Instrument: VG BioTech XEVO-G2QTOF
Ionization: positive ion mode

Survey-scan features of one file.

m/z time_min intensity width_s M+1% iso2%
497.913 0.77 1.1e3 2 - -
298.939 0.77 6.9e2 2 - -
840.843 0.77 6.8e2 1 - -
753.863 0.77 5.7e2 4 47 -
88.990 0.77 1.3e3 3 - -
497.906 0.77 8.8e2 1 - -
697.876 0.77 6.0e2 3 - -
140.961 0.77 6.0e2 2 - -
357.934 0.77 5.4e2 2 - -
727.871 0.77 4.8e2 1 - -
840.865 0.77 4.8e2 1 - -
254.942 0.77 4.7e2 2 - -
231.927 0.77 4.6e2 1 - -
452.901 0.77 1.4e3 3 46 -
613.892 0.77 1.3e3 3 - -
265.015 0.77 1.2e3 4 - -
227.984 0.77 1.1e3 3 - -
231.924 0.77 4.9e2 2 - -
604.866 0.77 4.2e2 1 - -
913.339 0.77 4.2e2 1 - -
585.892 0.78 9.6e2 3 54 37
754.863 0.78 8.7e2 1 - -
870.346 0.78 5.0e2 3 - -
855.847 0.78 4.6e2 2 - -
842.846 0.78 4.2e2 1 - -
470.910 0.78 7.2e2 3 - -
726.865 0.78 6.2e2 2 - -
469.915 0.78 5.6e2 3 - -
867.861 0.78 4.2e2 1 - -
228.968 0.78 8.8e2 3 - -
536.886 0.78 5.2e2 3 - -
606.862 0.78 4.8e2 2 - -
454.902 0.78 4.8e2 1 - -
927.334 0.78 4.5e2 2 107 -
82.537 0.78 1.3e3 4 - -
644.879 0.78 8.7e2 1 - -
240.953 0.78 8.2e2 4 - -
297.946 0.78 7.5e2 1 - -
288.958 0.78 7.3e2 1 - -
528.899 0.78 6.1e2 1 - -
499.907 0.78 5.4e2 1 - -
898.830 0.78 4.2e2 2 - -
613.897 0.78 8.1e2 1 - -
698.872 0.78 7.4e2 4 70 -
870.847 0.79 7.4e2 1 - -
470.917 0.79 5.0e2 1 - -
697.863 0.79 4.8e2 1 - -
413.868 0.79 4.5e2 1 - -
234.181 0.79 1.3e3 1 - -
134.001 0.79 8.9e2 1 - -
468.919 0.79 5.0e2 0 - -
453.908 0.79 4.9e2 1 - -
644.873 0.79 4.7e2 1 - -
226.990 0.79 1.4e3 1 - -
146.164 0.80 1.1e3 3 - -
520.831 0.80 5.6e2 1 - -
436.866 0.80 4.7e2 1 - -
434.849 0.80 1.1e3 1 - -
602.771 0.80 8.1e2 1 - -
522.815 0.80 6.8e2 1 - -
266.925 0.80 4.6e2 1 - -
324.863 0.80 1.3e3 1 - -
406.853 0.80 5.4e2 1 - -
521.810 0.80 4.5e2 1 - -
604.768 0.80 9.0e2 1 - -
688.731 0.80 4.5e2 1 - -
405.824 0.81 5.8e2 1 - -
740.670 0.81 1.1e3 1 24 64
826.634 0.81 5.5e2 1 - -
994.562 0.81 5.1e2 1 - -
656.712 0.81 1.3e3 1 21 72
572.751 0.81 1.3e3 1 23 72
910.600 0.81 6.9e2 1 - -
824.636 0.81 7.4e2 1 - -
1162.475 0.81 4.5e2 1 42 39
376.807 0.82 7.9e2 2 - -
742.681 0.82 4.6e2 1 - -
459.764 0.82 4.2e2 1 - -
712.663 0.82 9.0e2 1 - -
459.779 0.82 5.9e2 2 - -
908.610 0.82 5.5e2 0 - -
1130.452 0.82 5.0e2 2 - -
879.578 0.82 4.3e2 1 - -
210.883 0.82 7.5e2 2 - -
1006.518 0.82 5.7e2 1 - -
1047.485 0.82 4.8e2 1 - -
1259.419 0.82 4.5e2 1 - -
794.617 0.82 1.2e3 2 9 77
462.767 0.82 1.2e3 1 - -
962.531 0.82 1.1e3 1 49 -
880.573 0.82 1.1e3 1 29 -
1048.495 0.82 1.0e3 1 35 53
878.576 0.82 1.2e3 2 - -
962.543 0.82 1.0e3 1 - -
1132.458 0.82 9.4e2 1 61 59
712.649 0.82 9.3e2 1 - -
796.597 0.82 6.1e2 2 - -
634.641 0.82 4.9e2 1 - -
526.752 0.82 4.3e2 1 - -
1130.493 0.82 4.2e2 1 - -
1046.495 0.83 8.0e2 1 75 -
1300.393 0.83 5.1e2 1 - -
882.583 0.83 4.6e2 1 - -
965.518 0.83 4.2e2 1 96 58
964.534 0.83 9.1e2 2 - -
1046.480 0.83 5.5e2 1 - -
1052.464 0.83 4.7e2 1 - -
802.571 0.83 6.8e2 1 - -
884.526 0.83 5.2e2 1 - -
1007.495 0.83 4.7e2 1 - -
546.734 0.83 1.0e3 1 - -
207.890 0.83 9.0e2 2 - -
800.574 0.83 8.1e2 1 - -
249.042 0.83 6.1e2 1 - -
550.687 0.83 5.5e2 1 - -
886.529 0.83 7.6e2 1 - -
298.801 0.83 6.6e2 1 - -
382.763 0.84 1.2e3 1 - -
716.619 0.84 1.1e3 1 - -
634.650 0.84 1.1e3 1 - -
548.684 0.84 8.9e2 1 - -
718.607 0.84 8.4e2 1 - -
349.885 0.84 7.0e2 1 - -
466.724 0.84 6.0e2 1 - -
532.696 0.84 5.0e2 1 - -
236.079 0.84 4.6e2 1 - -
465.039 0.84 7.0e2 1 - -
292.934 0.84 6.8e2 1 - -
298.804 0.84 6.1e2 1 - -
306.950 0.84 6.0e2 1 - -
390.912 0.84 5.3e2 1 - -
280.817 0.84 1.4e3 1 - -
282.815 0.84 9.0e2 1 - -
247.912 0.84 9.5e2 1 - -
372.734 0.84 5.2e2 0 - -
214.047 0.84 5.0e2 1 - -
165.967 0.84 4.7e2 0 - -
370.736 0.84 4.6e2 1 - -
183.960 0.84 4.6e2 1 - -
211.084 0.85 1.2e3 1 - -
224.987 0.85 1.0e3 1 - -
114.893 0.85 8.4e2 1 - -
176.092 0.85 9.3e2 2 - -
222.027 0.85 4.5e2 1 - -
460.662 0.85 4.3e2 0 - -
386.725 0.85 8.0e2 1 - -
209.956 0.85 7.2e2 1 - -
383.840 0.85 6.2e2 1 - -
142.087 0.85 5.7e2 2 - -
175.119 0.85 5.1e2 1 - -
350.772 0.85 4.7e2 1 - -
167.021 0.85 8.5e2 1 - -
304.150 0.85 7.0e2 2 - -
410.985 0.85 6.2e2 1 - -
171.016 0.85 6.2e2 1 - -
116.033 0.85 4.3e2 2 - -
133.060 0.86 5.9e2 2 - -
106.049 0.86 5.0e2 1 - -
373.029 0.86 1.0e3 1 - -
557.107 0.86 4.3e2 1 - -
309.058 0.86 8.0e2 1 - -
484.701 0.86 6.0e2 1 - -
516.997 0.86 5.9e2 1 - -
223.972 0.86 4.4e2 2 - -
517.008 0.86 5.4e2 1 - -
176.883 0.86 4.7e2 1 - -
184.075 0.87 6.0e2 1 - -
81.033 0.87 1.0e3 1 9 -
184.071 0.87 7.0e2 2 - -
120.065 0.87 6.6e2 2 - -
298.995 0.87 5.9e2 1 - -
84.044 0.87 1.3e3 3 - -
357.025 0.88 8.1e2 3 - -
382.088 0.88 5.6e2 1 - -
335.072 0.88 1.3e3 3 - -
102.055 0.88 1.4e3 2 - -
186.015 0.88 4.8e2 3 - -
383.072 0.88 4.5e2 1 - -
212.849 0.88 5.3e2 1 - -
298.991 0.88 4.8e2 1 - -
176.098 0.88 6.6e2 1 - -
186.019 0.88 4.8e2 1 13 -
159.076 0.89 1.2e3 2 - -
373.031 0.89 6.3e2 1 - -
134.081 0.89 5.8e2 2 - -
149.045 0.89 6.1e2 1 - -
176.102 0.89 4.6e2 3 - -
174.888 0.89 1.1e3 2 - -
298.995 0.90 4.5e2 1 - -
134.047 0.90 4.8e2 1 - -
146.118 0.90 6.4e2 1 - -
285.013 0.90 1.3e3 3 - -
261.037 0.90 6.1e2 2 - -
181.072 0.90 5.6e2 2 - -
248.063 0.91 4.2e2 1 - -
455.115 0.91 1.3e3 2 25 -
173.020 0.91 1.3e3 3 - -
175.059 0.92 5.1e2 2 - -
161.093 0.92 4.5e2 1 - -
307.045 0.92 9.1e2 1 - -
